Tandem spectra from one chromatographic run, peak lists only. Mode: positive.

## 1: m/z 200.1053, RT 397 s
98.969:5 109.050:4 128.942:4 158.013:10 159.001:4 159.943:4 159.972:6 163.022:4 177.014:13 177.955:6 191.953:4 195.017:5 198.007:3 200.106:100

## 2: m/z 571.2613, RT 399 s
409.153:5 436.474:6 441.294:6 451.483:6 475.346:10 476.348:8 483.552:5 501.033:6 517.218:6 517.379:5 532.193:5 535.230:7 553.253:9 571.262:100

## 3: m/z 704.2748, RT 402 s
184.074:44 255.122:11 298.130:9 299.140:100 300.101:9 300.139:21 340.171:9 406.141:16 418.143:25 424.676:8 523.262:9 621.363:8 647.544:8 704.275:89

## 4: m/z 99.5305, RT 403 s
78.000:38 87.002:93 89.010:37 96.009:100 97.006:32 98.020:37

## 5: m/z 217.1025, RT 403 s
98.974:6 123.009:5 132.958:10 134.889:5 135.966:6 140.995:5 158.014:10 174.950:8 177.002:5 177.067:9 185.080:8 193.015:15 215.060:5 217.103:100

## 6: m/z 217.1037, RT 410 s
88.935:6 107.052:8 121.979:8 122.108:7 133.962:11 153.008:13 171.987:7 173.987:6 174.097:11 192.968:6 194.980:9 195.023:10 212.992:6 217.105:100

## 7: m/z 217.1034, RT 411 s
98.970:6 111.080:7 112.989:6 130.880:10 134.932:9 158.016:15 176.007:13 181.158:6 193.004:6 193.957:5 194.962:6 199.133:6 211.980:8 217.105:100

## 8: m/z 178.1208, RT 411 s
117.087:8 119.051:12 129.069:6 131.001:8 131.088:16 134.987:6 135.091:5 136.039:8 143.067:10 145.103:4 178.123:100

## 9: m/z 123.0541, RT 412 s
79.011:7 81.068:3 88.021:4 97.028:4 99.949:2 106.027:3 113.963:4 117.945:3 120.044:4 123.055:100

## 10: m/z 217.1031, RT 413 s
133.924:6 134.968:11 146.974:5 151.965:6 161.010:7 170.958:5 176.030:10 176.972:8 177.009:5 180.986:7 194.107:8 196.982:8 204.088:10 217.106:100

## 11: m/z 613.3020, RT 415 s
148.076:13 225.100:8 239.115:14 267.112:7 282.115:8 285.120:13 286.126:11 299.137:12 313.154:10 315.169:13 327.172:25 596.270:15 597.282:11 613.304:100

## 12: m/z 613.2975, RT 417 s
130.051:14 148.074:14 184.071:12 197.078:23 225.100:28 269.126:12 271.103:16 287.139:15 299.142:19 301.142:13 327.168:19 434.334:13 596.280:14 613.305:100

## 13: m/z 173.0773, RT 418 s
100.999:6 112.026:6 131.931:16 132.006:4 132.100:6 132.889:5 145.050:6 149.963:5 150.013:5 152.969:7 156.106:4 167.950:5 171.061:4 173.076:100

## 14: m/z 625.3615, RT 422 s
133.101:11 299.125:11 300.145:10 395.296:60 396.296:17 413.305:57 414.307:16 500.289:8 578.350:8 589.346:11 607.363:12 622.033:58 623.034:9 625.368:100

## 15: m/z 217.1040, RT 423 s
95.080:6 134.929:14 143.963:7 146.995:6 149.016:6 153.030:8 155.976:8 157.028:6 165.048:8 174.961:8 174.980:6 186.109:6 194.991:8 217.103:100

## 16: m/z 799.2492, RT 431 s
136.075:5 299.140:14 331.106:8 337.086:31 338.085:10 343.094:7 355.097:77 356.098:22 623.215:31 624.214:12 641.228:100 642.237:45 643.229:11 799.257:10

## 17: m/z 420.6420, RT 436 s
227.114:22 241.130:17 269.126:10 287.135:29 299.138:100 300.139:14 307.076:9 325.092:16 333.121:10 337.084:10 343.095:32 385.107:16 400.129:27 409.132:19

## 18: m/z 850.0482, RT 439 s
212.916:5 481.000:4 637.187:5 655.964:6 675.981:4 691.633:4 807.883:4 808.001:100 809.000:13 810.010:5 815.203:5 847.527:16 848.522:10 850.047:34

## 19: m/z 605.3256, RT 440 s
85.027:7 107.049:7 133.969:6 136.062:7 144.094:8 164.109:7 248.992:7 299.146:7 361.007:7 476.272:11 492.501:7 573.278:9 585.131:8 605.326:100

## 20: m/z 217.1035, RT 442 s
82.040:8 98.969:6 131.004:11 133.928:6 135.969:11 158.011:8 177.009:23 177.100:8 179.018:7 192.990:7 194.939:12 195.114:6 205.129:8 217.103:100

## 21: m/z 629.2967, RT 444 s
227.117:9 239.125:6 243.115:11 255.111:13 256.111:5 285.121:27 286.126:6 299.137:100 300.145:24 329.152:7 331.163:55 332.168:10 459.348:5 629.296:22

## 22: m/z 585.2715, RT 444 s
129.102:7 212.097:5 225.135:9 238.105:9 239.115:7 252.140:5 253.082:7 253.132:100 254.137:13 299.139:9 345.148:14 428.098:5 556.145:5 585.273:48

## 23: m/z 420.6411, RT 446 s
271.142:8 287.136:25 299.140:100 300.145:17 301.091:8 307.074:12 325.080:10 343.094:33 355.099:15 357.110:9 361.107:15 385.110:10 400.126:22 409.136:15

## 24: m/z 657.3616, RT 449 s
187.074:100 188.078:12 191.178:5 225.087:5 277.247:7 289.259:6 295.169:5 460.400:6 463.324:33 464.320:8 639.357:31 640.351:17 653.768:5 654.261:5

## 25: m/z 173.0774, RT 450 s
113.961:10 131.926:8 132.890:6 149.920:5 149.938:7 150.010:14 162.046:8 164.916:7 173.077:100

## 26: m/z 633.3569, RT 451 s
85.029:4 119.084:4 122.026:3 123.115:3 130.047:3 134.106:3 161.133:3 197.028:3 217.109:3 299.134:6 383.133:3 415.206:3 437.194:6 633.356:100

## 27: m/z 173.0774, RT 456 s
81.069:8 84.959:11 104.005:9 122.018:11 126.968:7 128.058:7 131.929:12 132.006:25 132.101:17 132.886:10 145.089:11 150.012:7 160.054:13 173.077:100

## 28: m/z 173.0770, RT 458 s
104.008:6 110.916:8 116.001:6 131.928:15 137.963:5 142.012:5 149.941:19 150.029:9 153.096:11 165.007:5 173.077:100

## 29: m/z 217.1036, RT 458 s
104.006:5 123.085:9 128.981:7 133.929:36 143.964:6 159.006:6 174.812:5 174.850:6 176.970:5 180.140:9 181.103:9 193.035:6 212.997:5 217.103:100

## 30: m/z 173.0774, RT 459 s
126.921:4 130.063:6 131.914:6 131.931:11 137.958:5 142.935:7 150.012:2 150.935:4 173.077:100

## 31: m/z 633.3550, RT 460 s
85.027:2 99.987:2 118.092:2 130.072:2 133.097:3 144.103:5 181.100:2 206.229:2 274.114:4 411.250:4 472.305:2 504.314:2 630.323:2 633.356:100

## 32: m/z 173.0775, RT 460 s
131.068:7 131.929:20 132.887:4 132.955:11 145.096:4 149.936:9 150.011:5 150.934:6 155.978:5 173.077:100

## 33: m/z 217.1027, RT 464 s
86.093:7 126.968:6 133.928:16 135.930:9 149.960:5 151.940:15 151.993:10 153.936:5 157.915:5 158.155:7 160.002:4 195.012:5 200.009:6 217.104:100

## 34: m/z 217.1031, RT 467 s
100.989:8 112.094:9 133.927:13 150.932:7 151.939:7 153.937:13 158.003:8 159.004:14 164.111:8 173.978:8 191.970:9 195.003:9 199.004:7 217.103:100

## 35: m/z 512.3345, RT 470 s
86.094:5 104.107:29 125.000:6 166.066:4 184.072:67 185.076:4 329.270:3 411.014:2 437.200:2 494.314:3 512.337:100

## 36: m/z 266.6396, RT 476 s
104.106:22 112.992:50 136.931:44 149.032:19 154.940:44 162.950:31 180.957:31 184.073:100 184.946:21 185.072:28 192.956:20 239.128:21 240.097:20 246.109:28

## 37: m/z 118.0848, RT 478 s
76.934:2 101.026:5 118.086:100

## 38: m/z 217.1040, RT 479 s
84.958:5 121.040:6 133.929:20 139.113:11 154.962:7 156.095:6 174.930:7 174.955:12 176.951:7 193.922:6 195.953:5 199.028:5 206.015:7 217.102:100

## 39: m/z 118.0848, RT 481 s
76.930:5 98.977:8 118.085:100

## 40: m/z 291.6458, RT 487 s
107.058:42 124.997:43 132.008:42 149.014:38 150.889:43 166.045:39 184.068:70 204.109:39 240.097:100 244.033:53 255.100:43 272.256:47 276.160:43 290.084:49

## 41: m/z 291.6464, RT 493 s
86.092:34 88.040:45 104.105:100 112.988:26 136.931:35 137.825:29 154.941:47 162.944:54 181.028:33 184.073:81 198.964:27 228.971:42 240.102:31 283.138:30

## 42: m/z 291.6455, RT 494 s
88.039:90 104.105:54 154.947:40 184.075:83 193.025:40 196.943:40 198.951:47 210.966:100 224.059:41 240.097:40 248.934:46 250.978:43 256.007:39 258.045:40

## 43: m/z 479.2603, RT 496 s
120.011:7 122.026:27 151.982:22 153.983:5 153.997:4 195.028:5 239.239:4 241.030:35 311.256:4 337.270:7 358.240:30 359.246:6 360.253:4 479.262:100

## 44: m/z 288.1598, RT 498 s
118.922:17 125.002:21 136.932:35 158.036:12 162.947:18 180.954:16 181.021:15 184.072:96 240.041:14 240.099:100 241.099:13 268.146:14 277.152:58 286.167:19

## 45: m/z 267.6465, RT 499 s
98.983:15 113.134:14 120.938:17 125.001:12 153.931:15 154.927:16 167.043:13 173.079:13 176.051:11 184.072:48 221.911:13 224.184:11 240.097:100 240.137:12

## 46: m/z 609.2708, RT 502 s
153.066:2 318.866:2 327.177:3 409.117:3 473.274:3 477.223:5 490.828:2 491.237:3 492.247:3 537.233:2 538.248:2 550.251:11 551.254:3 609.269:100

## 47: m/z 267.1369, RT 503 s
118.919:68 136.928:100 154.941:37 162.946:13 172.951:17 184.885:13 190.968:14 192.953:18 210.966:47 228.977:19 246.990:32 255.855:16 256.135:29 265.129:25

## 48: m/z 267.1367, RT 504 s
104.074:28 112.988:35 113.996:31 118.919:54 136.061:27 136.929:100 161.960:25 162.948:31 184.071:98 190.965:28 192.957:40 203.140:31 210.965:47 228.978:30

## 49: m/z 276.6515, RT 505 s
112.989:54 136.927:41 154.940:35 164.083:41 180.958:25 184.069:100 195.945:39 230.932:26 240.101:43 240.239:30 254.146:30 255.000:36 269.983:62 271.987:28

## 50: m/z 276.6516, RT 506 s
95.083:58 117.030:48 139.031:54 184.071:100 194.204:36 209.160:40 228.975:41 238.001:36 252.952:51 256.001:57 267.966:60 268.143:60 269.151:40 274.023:49

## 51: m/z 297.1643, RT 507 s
83.086:30 85.099:40 104.103:29 146.974:30 184.070:71 196.929:41 237.990:49 239.235:62 240.098:63 252.954:30 256.000:100 269.009:34 277.152:70 293.142:32

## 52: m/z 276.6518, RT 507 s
81.072:60 97.102:62 99.118:77 107.070:51 109.098:62 135.048:66 165.026:58 180.955:51 184.072:51 206.920:55 214.935:51 238.990:57 274.961:53 275.137:100

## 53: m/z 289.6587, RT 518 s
83.087:12 86.097:19 104.105:15 124.997:17 184.072:38 196.927:19 214.942:12 226.943:11 237.991:24 240.098:100 241.106:18 256.010:23 258.005:13 266.121:12

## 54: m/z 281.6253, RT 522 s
86.093:20 88.039:39 106.051:25 124.999:30 136.928:40 174.899:48 176.057:15 180.958:29 184.072:100 185.051:15 212.045:16 245.220:25 263.707:17 264.138:15

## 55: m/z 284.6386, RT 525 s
113.061:41 123.124:79 132.009:48 136.931:100 180.016:41 184.869:45 208.884:39 224.971:43 225.043:46 230.073:39 232.946:54 243.886:66 247.207:61 269.154:54

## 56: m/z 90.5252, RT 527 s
77.017:16 78.001:23 78.996:19 79.016:18 79.995:18 83.999:14 87.003:44 88.004:37 88.023:100

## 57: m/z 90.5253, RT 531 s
77.998:8 79.017:41 87.003:100 88.005:26 88.023:28 89.001:9

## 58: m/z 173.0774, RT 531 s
98.974:6 110.974:4 125.957:5 130.966:10 130.990:6 131.928:4 132.929:6 132.956:11 133.925:9 149.941:19 151.933:6 153.959:9 170.010:7 173.077:100

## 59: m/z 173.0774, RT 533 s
90.903:8 90.943:8 109.062:10 131.925:14 131.950:8 140.004:11 142.952:5 149.940:12 173.078:100

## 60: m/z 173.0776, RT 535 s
91.052:6 116.072:5 121.101:4 130.121:4 131.068:3 131.928:4 132.005:7 137.961:6 145.140:8 148.916:4 149.937:19 173.078:100

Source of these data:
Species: Mus musculus
Instrument: maXis
Health: autism spectrum disorder model
Study: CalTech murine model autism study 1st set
